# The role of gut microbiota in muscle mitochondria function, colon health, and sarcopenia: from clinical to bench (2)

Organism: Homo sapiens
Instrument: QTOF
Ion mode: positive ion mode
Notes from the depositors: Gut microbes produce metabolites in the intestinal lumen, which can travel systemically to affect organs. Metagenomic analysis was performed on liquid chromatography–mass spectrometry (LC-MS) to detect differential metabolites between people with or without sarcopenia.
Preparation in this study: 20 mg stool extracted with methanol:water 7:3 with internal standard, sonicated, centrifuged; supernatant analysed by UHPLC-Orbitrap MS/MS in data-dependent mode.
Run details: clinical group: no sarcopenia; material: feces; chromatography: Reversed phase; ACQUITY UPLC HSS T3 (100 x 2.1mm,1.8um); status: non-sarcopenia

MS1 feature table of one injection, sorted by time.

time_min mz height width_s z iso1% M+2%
5.35 200.2 8.1e2 12 - - -
5.35 309.2 6.8e2 4 - - -
5.35 365.2 5.6e2 49 - - -
5.35 207.2 3.4e2 6 - - -
5.36 547.3 7.1e2 4 - - -
5.36 325.2 4.9e2 37 - - -
5.36 549.3 8.5e2 4 - - -
5.36 81.1 5.0e2 10 - - -
5.37 375.1 5.1e2 3 - - -
5.37 222.1 4.7e2 12 - - -
5.37 95.1 4.3e2 4 - - -
5.38 267.2 5.9e2 54 - - -
5.38 225.2 4.7e2 33 - - -
5.38 193.1 4.4e2 9 - - -
5.38 281.2 4.0e2 20 - - -
5.38 113.1 2.7e2 4 - - -
5.39 239.2 4.7e2 12 - - -
5.40 296.1 5.3e2 3 - - -
5.40 531.2 3.3e2 6 - - -
5.40 337.2 2.9e2 5 - - -
5.41 274.1 1.6e3 3 1 21 -
5.41 298.1 7.3e2 3 - - -
5.41 216.2 7.0e2 3 - - -
5.41 367.2 4.2e2 59 - - -
5.44 127.1 4.0e2 17 - - -
5.45 309.2 6.7e2 22 - - -
5.46 307.2 5.9e2 4 - - -
5.46 529.9 2.4e2 5 - - -
5.47 95.1 3.4e2 4 - - -
5.48 360.2 5.9e2 53 - - -
5.48 281.2 4.9e2 7 - - -
5.48 207.2 3.5e2 2 - - -
5.48 295.2 3.0e2 14 - - -
5.49 81.1 4.8e2 5 - - -
5.49 383.2 3.2e2 4 - - -
5.50 307.2 6.5e2 6 - - -
5.50 108.0 2.7e2 4 - - -
5.50 334.3 9.1e2 3 - - -
5.50 383.2 4.7e2 12 - - -
5.50 113.1 3.0e2 3 - - -
5.51 296.1 1.0e3 3 - - -
5.51 189.1 5.0e2 3 - - -
5.53 159.0 5.9e2 42 - - -
5.53 294.1 4.4e2 2 - - -
5.54 395.3 7.5e2 5 1 42 -
5.54 95.1 3.8e2 5 - - -
5.54 81.1 3.3e2 2 - - -
5.54 341.2 3.0e2 4 - - -
5.55 321.2 3.4e2 19 - - -
5.56 347.2 4.5e2 21 - - -
5.56 251.2 4.4e2 9 - - -
5.57 379.3 4.3e2 2 - - -
5.57 337.2 2.8e2 6 - - -
5.58 395.2 1.3e3 5 1 32 -
5.58 209.2 8.2e2 31 - - -
5.58 251.1 6.5e2 3 - - -
5.60 211.1 9.4e2 5 - - -
5.60 307.2 7.2e2 14 - - -
5.60 263.0 6.5e2 49 - - -
5.60 241.1 5.1e2 6 - - -
5.60 319.2 4.1e2 14 - - -
5.60 100.0 2.8e2 14 - - -
5.61 301.2 5.9e2 2 - - -
5.62 267.2 7.7e2 49 - - -
5.62 239.2 6.1e2 23 - - -
5.62 249.1 5.8e2 37 - - -
5.62 281.2 4.5e2 17 - - -
5.62 207.2 4.0e2 6 - - -
5.62 241.1 3.8e2 9 - - -
5.62 193.1 3.0e2 10 - - -
5.62 223.2 2.9e2 3 - - -
5.63 111.0 4.9e2 3 - - -
5.63 95.1 3.7e2 3 - - -
5.63 241.0 3.4e2 9 - - -
5.64 130.0 1.0e3 3 - - -
5.64 93.1 4.4e2 2 - - -
5.64 573.2 3.3e2 5 - - -
5.65 407.1 1.0e3 7 - - -
5.65 341.2 3.7e2 4 - - -
5.65 279.2 5.3e2 31 - - -
5.65 225.2 4.4e2 12 - - -
5.65 213.1 4.2e2 23 - - -
5.66 427.3 4.9e2 7 - - -
5.66 81.0 4.0e2 6 - - -
5.66 339.2 3.1e2 6 - - -
5.68 181.0 1.6e3 86 - - -
5.68 265.2 8.7e2 25 - - -
5.68 339.0 5.9e2 24 - - -
5.68 349.2 5.6e2 78 - - -
5.68 207.2 3.7e2 12 - - -
5.69 405.1 6.0e2 3 - - -
5.69 383.2 3.6e2 9 - - -
5.69 269.2 3.0e2 4 - - -
5.70 108.0 3.8e2 10 - - -
5.70 305.2 7.1e2 60 - - -
5.70 83.0 3.9e2 13 - - -
5.70 187.1 3.4e2 3 - - -
5.71 329.1 7.5e2 3 - - -
5.71 283.2 6.0e2 21 - - -
5.71 130.1 5.6e2 7 - - -
5.72 295.2 5.3e2 14 - - -
5.72 397.2 4.1e2 2 - - -
5.72 251.2 3.7e2 10 - - -
5.73 383.3 1.3e3 3 - - -
5.74 511.3 7.8e2 3 - - -
5.74 453.3 5.2e2 2 - - -
5.74 220.1 4.3e2 3 - - -
5.75 591.3 1.3e3 6 - - -
5.75 204.1 1.0e3 3 - - -
5.75 499.4 9.3e2 3 1 38 -
5.75 593.3 8.6e2 6 - - -
5.75 302.2 3.8e2 3 - - -
5.75 247.2 3.1e2 14 - - -
5.75 839.6 1.1e3 2 1 51 -
5.75 355.3 8.2e2 2 - - -
5.75 817.6 7.1e2 2 - - -
5.75 259.1 4.0e2 2 - - -
5.76 411.2 1.0e3 3 - - -
5.76 335.2 9.1e2 6 - - -
5.76 309.2 5.4e2 3 - - -
5.76 81.1 4.4e2 10 - - -
5.77 361.3 5.4e2 8 - - -
5.77 435.3 4.8e2 4 - - -
5.77 95.1 4.6e2 9 - - -
5.77 418.2 4.6e2 14 - - -
5.77 241.1 3.9e2 25 - - -
5.77 127.1 3.4e2 10 - - -
5.77 213.1 3.2e2 3 - - -
5.78 265.2 9.1e2 6 - - -
5.79 227.2 7.1e2 27 - - -
5.79 263.2 3.6e2 17 - - -
5.80 198.2 3.7e2 2 - - -
5.80 335.2 2.9e2 9 - - -
5.81 429.3 4.9e2 2 - - -
5.81 407.3 4.0e2 2 - - -
5.81 158.0 3.4e2 9 - - -
5.82 329.1 3.3e2 2 - - -
5.83 328.2 3.8e2 9 - - -
5.85 105.0 6.5e2 79 - - -
5.85 265.2 5.9e2 5 - - -
5.88 100.0 3.3e2 2 - - -
5.90 83.0 2.7e2 3 - - -
5.91 246.2 4.6e2 2 - - -
5.94 94.0 4.3e2 206 - - -
5.95 367.2 5.6e2 2 - - -
5.95 213.1 3.5e2 13 - - -
5.96 353.2 3.6e2 6 - - -
5.96 225.2 2.6e2 2 - - -
5.97 265.2 1.0e3 4 - - -
5.97 95.1 3.5e2 5 - - -
5.98 295.2 8.0e2 13 - - -
5.98 267.2 5.0e2 14 - - -
5.98 81.1 3.6e2 3 - - -
5.98 207.1 2.5e2 3 - - -
5.99 107.1 4.0e2 18 - - -
5.99 347.2 3.7e2 23 - - -
5.99 331.2 9.3e2 3 1 36 -
5.99 187.1 3.6e2 19 - - -
6.00 309.2 6.7e2 5 - - -
6.00 279.2 4.3e2 16 - - -
6.00 545.2 4.2e2 3 - - -
6.00 195.1 3.9e2 8 - - -
6.00 95.1 3.9e2 6 - - -
6.00 100.0 2.6e2 5 - - -
6.01 361.2 7.9e2 2 - - -
6.01 318.2 4.9e2 69 - - -
6.02 325.2 4.8e2 15 - - -
6.02 293.2 4.1e2 15 - - -
6.02 186.1 3.2e2 9 - - -
6.02 158.0 2.7e2 7 - - -
6.03 273.1 5.4e2 3 - - -
6.03 214.2 3.5e2 4 - - -
6.04 81.0 3.6e2 4 - - -
6.04 108.0 3.7e2 24 - - -
6.04 342.2 3.0e2 16 - - -
6.05 397.2 9.7e2 3 - - -
6.05 253.2 3.2e2 7 - - -
6.06 363.2 8.7e2 3 - - -
6.06 272.1 8.3e2 3 - - -
6.06 309.2 5.7e2 5 - - -
6.06 112.1 5.7e2 3 - - -
6.06 254.1 4.8e2 2 - - -
6.06 296.1 4.3e2 3 - - -
6.06 294.1 3.8e2 2 - - -
6.06 267.2 3.5e2 12 - - -
6.06 344.2 2.9e2 4 - - -
6.07 381.3 8.0e2 5 - - -
6.07 365.2 4.9e2 63 - - -
6.08 253.2 3.1e2 6 - - -
6.09 329.1 3.5e2 3 - - -
6.09 207.2 3.3e2 3 - - -
6.09 323.2 9.6e2 12 - - -
6.09 430.3 4.9e2 3 - - -
6.10 384.3 8.3e2 5 - - -
6.10 223.2 5.4e2 56 - - -
6.10 367.2 3.9e2 19 - - -
6.10 311.2 3.5e2 5 - - -
6.11 95.1 3.0e2 5 - - -
6.11 383.2 2.8e2 9 - - -
6.12 295.2 1.1e3 18 - - -
